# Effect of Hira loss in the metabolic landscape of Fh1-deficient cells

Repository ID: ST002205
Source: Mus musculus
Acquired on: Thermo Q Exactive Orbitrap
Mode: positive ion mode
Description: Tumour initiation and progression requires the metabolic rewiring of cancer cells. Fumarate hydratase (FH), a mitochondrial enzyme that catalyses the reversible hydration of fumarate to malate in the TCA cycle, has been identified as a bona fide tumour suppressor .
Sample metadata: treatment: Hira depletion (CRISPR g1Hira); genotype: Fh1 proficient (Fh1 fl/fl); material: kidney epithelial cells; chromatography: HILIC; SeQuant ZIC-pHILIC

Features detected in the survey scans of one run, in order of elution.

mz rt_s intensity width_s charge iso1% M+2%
158.081 422 5.8e5 52 - - -
204.063 422 4.0e5 20 - - -
336.180 422 4.0e5 53 - - -
135.101 422 3.0e5 9 - - -
101.060 422 2.8e5 9 - - -
94.065 422 2.4e5 9 - - -
273.144 422 2.1e5 6 - - -
223.107 423 2.1e6 28 - - -
121.065 423 7.2e5 20 - - -
161.092 423 4.8e5 21 - - -
97.040 423 3.9e5 56 - - -
212.060 423 3.1e5 25 - - -
421.199 423 3.0e5 6 - - -
336.147 423 2.8e5 12 - - -
366.210 423 2.7e5 18 - - -
244.118 425 4.0e5 51 - - -
437.132 425 3.6e5 10 - - -
505.221 425 3.6e5 29 - - -
262.143 425 3.5e5 49 - - -
112.076 425 3.0e5 8 - - -
292.035 425 2.8e5 15 - - -
210.112 425 2.5e5 20 - - -
182.094 425 2.4e5 15 - - -
118.065 426 1.2e6 27 - - -
190.097 426 4.0e5 50 - - -
506.204 426 2.8e5 37 - - -
148.097 426 2.5e5 17 - - -
182.074 427 9.9e5 22 - - -
149.023 427 6.6e5 18 - - -
158.154 427 5.0e5 48 - - -
275.258 427 2.1e5 13 - - -
183.078 428 8.9e5 31 - - -
252.997 428 8.0e5 81 - - -
184.085 428 7.6e5 25 - - -
193.095 428 7.4e5 28 - - -
91.054 428 5.0e5 20 - - -
212.075 428 4.7e5 28 - - -
98.984 428 3.8e5 35 - - -
344.034 428 3.7e5 7 - - -
226.045 429 6.7e5 21 - - -
